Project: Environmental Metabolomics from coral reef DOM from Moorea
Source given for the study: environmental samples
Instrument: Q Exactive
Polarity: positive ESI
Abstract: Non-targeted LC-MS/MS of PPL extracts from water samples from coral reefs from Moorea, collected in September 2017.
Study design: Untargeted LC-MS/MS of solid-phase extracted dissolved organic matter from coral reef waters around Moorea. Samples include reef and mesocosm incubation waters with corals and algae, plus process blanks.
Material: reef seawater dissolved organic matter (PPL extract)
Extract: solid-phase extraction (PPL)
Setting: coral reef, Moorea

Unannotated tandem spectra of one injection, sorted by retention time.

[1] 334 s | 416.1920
mz	Height
137.060	327
155.071	662
167.071	288
195.065	423
227.091	304
245.102	1000
303.122	277
321.134	351
349.129	362
381.155	381

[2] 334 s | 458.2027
mz	Height
285.113	497
331.118	516
345.133	746
363.145	887
373.128	609
377.162	640
391.141	1000
405.154	700
409.154	643
423.170	774

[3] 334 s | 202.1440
mz	Height
83.086	119
97.101	366
107.086	311
124.112	104
125.096	541
135.080	270
142.123	144
152.107	110
153.091	217
170.118	1000

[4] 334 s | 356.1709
mz	Height
99.044	328
130.065	279
190.086	292
261.113	144
264.124	139
293.138	153
321.134	313
324.144	743
339.144	254
356.170	1000

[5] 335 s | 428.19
mz	Height
287.128	368
315.123	513
333.134	470
347.149	431
361.128	463
365.162	364
375.144	488
379.139	509
393.154	1000
411.165	390

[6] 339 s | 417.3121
mz	Height
93.070	38
99.044	101
107.086	47
135.117	50
152.144	35
161.133	34
196.133	126
198.149	36
203.143	39
417.312	1000

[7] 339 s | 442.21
mz	Height
315.123	533
329.139	794
347.113	658
347.150	726
357.134	515
361.165	673
375.145	739
389.161	646
407.132	532
407.177	1000

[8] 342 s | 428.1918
mz	Height
287.128	561
315.123	647
333.134	662
347.149	601
361.128	625
365.160	489
375.144	579
379.139	610
393.154	1000
411.167	542

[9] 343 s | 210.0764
mz	Height
154.050	1000
196.061	421
210.076	462

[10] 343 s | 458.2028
mz	Height
303.123	629
317.139	686
331.118	771
345.134	1000
363.145	870
373.128	634
391.140	928
405.153	720
409.154	644
423.165	946

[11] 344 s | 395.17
mz	Height
211.112	474
229.122	429
257.117	563
271.133	512
299.128	631
317.139	598
359.149	421
363.151	507
377.161	625
395.171	1000

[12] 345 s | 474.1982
mz	Height
301.107	762
319.118	903
329.102	598
333.134	783
347.113	789
361.128	903
379.138	954
407.128	1000
425.141	748
439.156	810

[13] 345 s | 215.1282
mz	Height
95.086	1000
103.039	224
123.081	73
141.091	69
151.076	44
159.102	160
215.128	201

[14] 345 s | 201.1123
mz	Height
79.055	54
81.070	115
95.086	205
105.070	185
123.081	933
133.065	67
141.091	61
151.076	1000
169.086	77
183.102	59

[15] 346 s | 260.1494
mz	Height
119.086	40
147.080	459
165.091	1000
193.086	401
211.096	247
225.112	150

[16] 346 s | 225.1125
mz	Height
91.054	46
119.086	167
137.060	60
147.080	971
165.091	1000
193.086	72

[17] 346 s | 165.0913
mz	Height
91.054	117
119.086	371
147.080	1000
165.091	292

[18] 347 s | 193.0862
mz	Height
91.054	116
109.101	80
119.086	371
137.060	146
137.096	43
147.080	1000
165.091	329

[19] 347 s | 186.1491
mz	Height
91.054	258
93.070	239
95.086	781
109.101	876
119.086	549
134.097	151
136.112	96
137.096	1000
154.123	350
186.149	985

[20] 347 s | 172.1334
mz	Height
81.070	56
83.086	47
95.086	70
109.101	1000
111.080	42
119.086	79
137.096	64
155.107	136

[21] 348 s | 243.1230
mz	Height
119.086	78
147.081	609
165.091	1000
193.086	151
211.097	180

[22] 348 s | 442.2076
mz	Height
187.097	1000
329.139	687
347.113	503
347.149	634
375.147	662
389.160	668
393.162	518
407.132	501
407.177	848
425.190	505

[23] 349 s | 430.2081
mz	Height
99.044	1000
317.139	885
335.112	772
335.149	822
345.134	759
363.145	844
377.162	758
381.161	734
395.133	837
395.171	893

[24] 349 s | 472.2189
mz	Height
341.139	666
359.151	916
377.118	774
377.165	708
391.183	651
405.108	713
405.162	794
419.172	825
437.139	684
437.182	1000

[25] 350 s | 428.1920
mz	Height
89.060	417
315.123	604
333.133	744
347.149	535
361.129	642
365.160	443
375.144	510
379.139	671
393.154	1000
411.165	659

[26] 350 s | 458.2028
mz	Height
117.055	908
285.112	666
303.123	642
331.118	663
345.133	847
363.144	979
373.128	644
391.139	1000
409.152	781
423.168	896

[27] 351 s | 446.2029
mz	Height
87.044	775
89.060	932
319.118	818
333.134	921
351.144	979
361.129	681
379.139	1000
393.155	671
397.153	715
411.170	693

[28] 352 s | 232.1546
mz	Height
95.086	53
97.065	167
101.096	151
113.096	76
129.091	1000
155.107	507
157.086	229
189.969	60
197.118	56
215.128	254

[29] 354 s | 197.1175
mz	Height
81.070	82
109.065	64
123.081	45
125.060	227
127.039	91
133.101	42
137.060	1000
161.096	66
179.107	136
197.117	142

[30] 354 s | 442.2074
mz	Height
315.123	567
329.139	754
347.112	569
347.150	743
357.134	624
361.165	591
375.146	739
389.161	713
393.160	614
407.175	1000

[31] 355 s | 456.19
mz	Height
315.122	693
343.154	794
361.128	953
361.166	607
389.117	791
393.153	613
403.182	672
407.129	988
421.139	1000
421.188	781

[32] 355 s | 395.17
mz	Height
215.107	462
257.118	479
271.133	568
299.128	556
317.139	641
331.159	506
345.134	482
363.152	549
377.161	570
395.171	1000

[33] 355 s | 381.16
mz	Height
136.076	793
215.107	1000
229.122	775
243.102	912
257.118	964
285.112	823
285.149	714
303.123	921
349.135	743
363.141	851

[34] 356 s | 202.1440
mz	Height
86.097	1000
128.107	819
142.159	164
160.133	265
170.118	897

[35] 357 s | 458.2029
mz	Height
285.112	522
303.123	579
317.139	599
345.134	740
363.144	785
377.162	614
391.139	1000
405.152	632
409.151	667
423.167	782

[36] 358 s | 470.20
mz	Height
99.044	509
311.128	613
329.139	549
343.118	506
357.133	649
375.145	868
389.160	597
403.137	687
421.149	699
435.164	1000

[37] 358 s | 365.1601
mz	Height
157.101	355
199.112	412
227.107	463
241.123	365
259.132	391
287.128	518
301.144	359
333.140	485
347.150	645
365.161	1000

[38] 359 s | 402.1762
mz	Height
81.070	557
85.029	558
95.086	418
107.086	359
121.101	597
163.148	1000
307.118	397
335.113	358
353.124	373
367.139	374

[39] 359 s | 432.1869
mz	Height
259.097	594
291.123	570
305.102	671
319.118	565
323.113	536
337.128	1000
351.145	536
365.123	893
383.131	758
397.148	755

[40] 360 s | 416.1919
mz	Height
99.044	814
275.128	554
289.107	585
303.123	806
321.133	952
349.128	958
353.160	539
363.144	626
367.139	791
381.155	1000

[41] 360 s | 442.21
mz	Height
301.143	471
315.123	499
329.138	729
347.112	467
347.150	710
361.165	466
375.145	640
389.161	576
393.159	624
407.174	1000

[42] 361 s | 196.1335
mz	Height
150.091	105
178.123	1000
196.133	920

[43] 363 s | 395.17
mz	Height
229.122	404
257.117	516
271.133	488
299.128	504
317.139	686
331.158	471
345.134	440
363.151	519
377.160	548
395.171	1000

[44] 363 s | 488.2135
mz	Height
301.107	581
315.123	710
343.118	699
361.130	643
375.145	674
393.157	684
403.133	674
421.150	933
439.166	624
453.176	1000

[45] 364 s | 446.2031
mz	Height
291.123	638
301.107	739
319.118	770
333.133	824
351.144	989
361.129	809
379.139	1000
393.153	800
397.151	893
411.168	792

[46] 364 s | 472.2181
mz	Height
299.128	660
327.123	601
345.133	603
359.150	974
377.163	785
405.159	1000
419.171	713
423.127	628
437.188	867
447.348	676

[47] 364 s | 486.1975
mz	Height
87.044	814
345.133	622
359.112	716
373.125	642
373.169	683
391.137	994
419.128	1000
437.139	896
447.348	723
451.150	835

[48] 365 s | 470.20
mz	Height
315.123	529
343.118	647
357.133	644
375.144	1000
389.162	607
403.136	776
417.148	577
421.147	636
435.160	994
453.178	603

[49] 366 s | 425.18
mz	Height
215.107	851
227.107	835
241.122	1000
269.117	896
287.128	772
311.127	789
315.123	959
329.139	846
347.150	963
375.145	827

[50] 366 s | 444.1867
mz	Height
271.097	547
289.107	553
303.122	659
317.102	549
331.117	567
331.154	596
349.128	1000
377.123	892
395.129	756
409.143	857

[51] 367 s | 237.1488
mz	Height
121.065	65
131.086	68
135.081	75
159.117	295
163.076	119
177.091	69
177.127	94
181.086	156
219.138	98
237.149	1000

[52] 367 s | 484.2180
mz	Height
311.128	589
329.139	488
343.154	632
371.149	645
389.162	909
403.179	617
417.157	1000
431.169	560
435.173	698
449.184	985

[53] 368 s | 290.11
mz	Height
154.086	151
182.081	1000
195.102	54
223.097	55
230.085	148
241.107	72
242.103	120
258.113	59

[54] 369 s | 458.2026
mz	Height
285.112	614
303.123	532
317.139	703
331.118	734
345.134	831
349.128	517
363.145	940
391.137	976
409.150	848
423.164	1000

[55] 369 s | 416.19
mz	Height
99.044	577
261.112	583
275.128	530
289.107	678
303.122	790
321.133	993
349.128	849
353.160	565
367.139	1000
381.154	923

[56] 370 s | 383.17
mz	Height
81.070	959
99.081	1000
203.107	442
227.107	432
245.117	442
259.133	443
273.112	482
287.128	590
305.138	558
383.170	547

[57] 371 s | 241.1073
mz	Height
107.086	321
135.080	619
139.075	119
147.080	50
163.075	1000
167.070	364
191.070	168
209.081	52
223.097	119

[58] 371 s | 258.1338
mz	Height
107.085	111
135.080	317
139.075	57
163.075	1000
167.070	437
191.070	267
209.081	117
223.096	524
227.091	53
241.107	294

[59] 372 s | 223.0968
mz	Height
91.054	49
105.070	40
107.086	582
135.080	899
147.080	50
163.075	1000
191.070	95

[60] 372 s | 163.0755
mz	Height
79.054	155
81.034	52
91.054	226
105.070	185
107.086	1000
109.065	51
117.070	46
135.081	357
163.076	137
